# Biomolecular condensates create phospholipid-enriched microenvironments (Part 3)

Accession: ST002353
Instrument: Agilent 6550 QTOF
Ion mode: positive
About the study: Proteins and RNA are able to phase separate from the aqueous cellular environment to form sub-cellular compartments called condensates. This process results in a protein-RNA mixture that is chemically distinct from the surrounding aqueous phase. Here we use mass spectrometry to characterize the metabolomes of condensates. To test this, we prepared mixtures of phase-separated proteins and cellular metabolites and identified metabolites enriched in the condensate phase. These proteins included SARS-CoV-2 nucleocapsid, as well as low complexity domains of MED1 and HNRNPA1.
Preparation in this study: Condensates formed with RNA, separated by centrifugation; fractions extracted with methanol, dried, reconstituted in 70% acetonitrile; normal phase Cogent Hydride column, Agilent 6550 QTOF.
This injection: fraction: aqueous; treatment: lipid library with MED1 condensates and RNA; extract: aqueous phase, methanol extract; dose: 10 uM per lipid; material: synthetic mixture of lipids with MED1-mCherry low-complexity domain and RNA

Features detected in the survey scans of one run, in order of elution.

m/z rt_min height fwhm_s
111.090 25.19 7.2e3 9
258.174 25.23 6.9e3 12
201.111 25.23 6.9e3 38
261.183 25.23 5.6e3 23
310.233 25.24 5.1e4 199
121.050 25.24 8.3e3 20
275.234 25.24 6.3e3 35
249.146 25.24 6.0e3 36
239.232 25.24 4.4e3 32
185.116 25.24 4.0e3 13
233.150 25.26 4.7e3 19
300.164 25.27 1.4e4 38
255.157 25.27 1.2e4 34
348.185 25.27 1.0e4 34
213.110 25.27 7.6e3 25
179.105 25.27 6.3e3 36
254.146 25.27 6.2e3 12
223.095 25.27 5.7e3 18
215.092 25.27 3.8e3 25
279.192 25.29 2.3e4 190
227.157 25.29 1.3e4 68
267.192 25.29 9.9e3 43
64.014 25.29 7.4e3 36
345.114 25.29 7.3e3 24
185.152 25.29 6.4e3 24
240.165 25.29 5.2e3 19
314.199 25.29 4.3e3 8
268.160 25.29 4.2e3 26
274.200 25.29 4.1e3 10
205.117 25.29 4.0e3 28
243.193 25.29 4.0e3 28
209.078 25.31 1.8e4 45
269.173 25.31 1.2e4 51
253.244 25.31 6.5e3 35
241.177 25.31 5.4e3 31
273.181 25.31 5.0e3 16
197.116 25.31 4.3e3 25
274.220 25.31 4.1e3 7
324.188 25.31 3.9e3 16
232.151 25.31 3.7e3 14
264.241 25.32 6.5e3 28
170.090 25.32 6.2e3 12
149.094 25.32 3.9e3 10
428.283 25.32 3.4e3 29
171.100 25.34 8.7e3 37
317.170 25.34 7.4e3 38
275.255 25.34 7.3e3 32
223.120 25.34 7.2e3 7
233.186 25.34 6.2e3 9
291.159 25.34 6.1e3 9
342.196 25.34 4.8e3 29
260.149 25.34 4.5e3 29
207.136 25.34 4.1e3 21
327.207 25.36 1.6e4 26
291.264 25.36 1.3e4 73
334.169 25.36 1.0e4 36
340.212 25.36 7.7e3 42
297.226 25.36 5.7e3 13
81.029 25.36 5.7e3 29
367.990 25.36 4.9e3 24
129.056 25.36 3.5e3 11
252.161 25.36 3.2e3 6
258.240 25.36 2.9e3 24
347.181 25.38 4.6e4 45
104.990 25.38 8.7e3 25
359.043 25.38 5.7e3 17
301.170 25.38 5.5e3 17
217.118 25.38 5.3e3 8
250.187 25.38 5.2e3 30
109.063 25.38 5.1e3 34
121.060 25.38 4.5e3 19
215.159 25.38 3.8e3 10
289.178 25.38 3.6e3 7
355.148 25.38 2.9e3 8
125.093 25.38 2.6e3 5
273.218 25.39 1.9e4 51
337.060 25.39 1.7e4 27
331.186 25.39 1.6e4 43
301.141 25.39 9.1e3 32
177.125 25.39 6.1e3 23
254.145 25.39 6.0e3 24
257.074 25.39 5.3e3 18
105.031 25.39 4.3e3 17
270.141 25.39 3.9e3 26
421.333 25.39 3.4e3 25
373.058 25.39 3.4e3 14
153.054 25.39 2.9e3 19
289.141 25.39 2.6e3 9
351.076 25.41 1.7e4 31
227.199 25.41 1.3e4 53
275.165 25.41 5.7e3 12
282.244 25.41 5.1e3 19
270.172 25.41 4.8e3 31
233.153 25.41 4.3e3 21
159.101 25.41 4.1e3 14
97.063 25.41 3.9e3 24
651.133 25.41 3.1e3 12
207.102 25.41 3.0e3 19
228.199 25.41 2.9e3 10
246.188 25.41 2.9e3 11
